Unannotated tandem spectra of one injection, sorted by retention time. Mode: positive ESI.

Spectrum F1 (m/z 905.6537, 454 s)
m/z               RelativeIntensity
-----------------------------------
905.648           1.00
903.628           0.16
397.316           0.06
398.312           0.05
379.308           0.03
380.307           0.03
416.310           0.02
415.326           0.02
362.290           0.02
398.270           0.02
830.641           0.02
473.302           0.02
361.288           0.02
725.576           0.02
301.213           0.02
327.237           0.02
812.626           0.02
399.286           0.02

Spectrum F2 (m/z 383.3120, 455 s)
m/z               RelativeIntensity
-----------------------------------
338.181           1.00
147.114           0.81
331.217           0.80
285.007           0.75
109.098           0.66
107.078           0.63
130.078           0.63
243.114           0.63
133.101           0.61
175.159           0.60
227.181           0.54
207.181           0.53
327.237           0.53

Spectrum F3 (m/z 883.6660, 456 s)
m/z               RelativeIntensity
-----------------------------------
379.297           1.00
361.285           0.78
397.307           0.72
253.195           0.28
415.320           0.26
380.298           0.24
398.313           0.23
793.619           0.22
775.604           0.22
757.597           0.19
362.290           0.19
811.624           0.18
255.208           0.14
251.180           0.14
794.619           0.13
381.312           0.12
829.631           0.11
776.605           0.10

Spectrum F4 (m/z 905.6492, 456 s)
m/z               RelativeIntensity
-----------------------------------
905.649           1.00
903.635           0.04
398.306           0.03
397.301           0.02
415.321           0.02
380.297           0.02
361.280           0.02
379.292           0.01
362.288           0.01
812.619           0.01
381.311           0.01
184.077           0.01
416.329           0.01
795.606           0.01
252.182           0.01
794.587           0.01
813.648           0.01
776.629           0.01

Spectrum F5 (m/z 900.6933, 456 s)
m/z               RelativeIntensity
-----------------------------------
397.306           1.00
379.299           0.86
361.290           0.57
415.319           0.46
253.195           0.31
380.295           0.27
793.612           0.23
794.620           0.20
413.307           0.20
395.291           0.19
811.627           0.19
398.310           0.19
251.179           0.13
757.583           0.12
829.609           0.12
396.304           0.12
271.207           0.12
255.210           0.11

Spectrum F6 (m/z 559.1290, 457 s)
m/z               RelativeIntensity
-----------------------------------
559.128           1.00
225.045           0.05
299.058           0.04
287.000           0.03
223.064           0.03
300.061           0.03
302.060           0.02
226.041           0.02
264.249           0.02
473.328           0.02
301.205           0.02
356.079           0.02
357.072           0.02
142.941           0.02
301.049           0.02
321.216           0.02
303.063           0.02
355.059           0.02

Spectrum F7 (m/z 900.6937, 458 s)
m/z               RelativeIntensity
-----------------------------------
397.307           1.00
379.291           0.60
415.323           0.48
413.305           0.39
395.290           0.37
416.320           0.27
791.595           0.24
811.625           0.22
361.288           0.21
398.304           0.20
414.307           0.19
251.175           0.19
383.222           0.15
827.602           0.14
793.611           0.13
271.206           0.13
333.241           0.12
254.204           0.12

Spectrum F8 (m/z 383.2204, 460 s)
m/z               RelativeIntensity
-----------------------------------
381.289           1.00
157.101           0.83
149.114           0.82
197.127           0.80
227.169           0.70
208.124           0.62
108.080           0.62
213.161           0.61
226.157           0.60
224.056           0.56
205.208           0.55
153.094           0.53

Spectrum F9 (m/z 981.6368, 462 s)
m/z               RelativeIntensity
-----------------------------------
811.622           1.00
829.640           0.69
847.647           0.65
793.616           0.46
830.637           0.39
812.637           0.38
379.301           0.37
794.608           0.32
848.654           0.32
775.605           0.27
397.309           0.20
865.653           0.17
813.630           0.16
776.598           0.14
831.652           0.13
866.662           0.13
398.317           0.13
812.546           0.12

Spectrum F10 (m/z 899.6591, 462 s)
m/z               RelativeIntensity
-----------------------------------
791.593           1.00
809.607           0.91
827.617           0.74
792.603           0.70
397.310           0.59
810.612           0.58
379.297           0.49
828.621           0.37
845.630           0.36
395.294           0.29
415.314           0.29
413.305           0.25
793.598           0.21
846.623           0.20
811.620           0.19
253.195           0.16
255.208           0.14
398.304           0.13

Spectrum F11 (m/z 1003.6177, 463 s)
m/z               RelativeIntensity
-----------------------------------
923.661           1.00
924.661           0.77
905.651           0.58
906.637           0.38
887.640           0.27
925.675           0.26
1003.608          0.16
923.524           0.15
907.661           0.12
184.072           0.10
888.650           0.08
888.597           0.08
905.530           0.07
907.610           0.06
985.558           0.06
455.301           0.06
921.618           0.05
905.492           0.05

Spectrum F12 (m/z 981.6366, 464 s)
m/z               RelativeIntensity
-----------------------------------
829.640           1.00
811.622           0.98
793.616           0.93
847.644           0.82
830.642           0.74
812.627           0.64
379.299           0.48
794.613           0.47
848.659           0.42
831.634           0.39
775.611           0.35
397.305           0.31
776.602           0.28
865.658           0.27
811.531           0.19
866.664           0.17
795.615           0.15
813.630           0.15

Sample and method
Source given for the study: animalia
Acquired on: maXis
Preparation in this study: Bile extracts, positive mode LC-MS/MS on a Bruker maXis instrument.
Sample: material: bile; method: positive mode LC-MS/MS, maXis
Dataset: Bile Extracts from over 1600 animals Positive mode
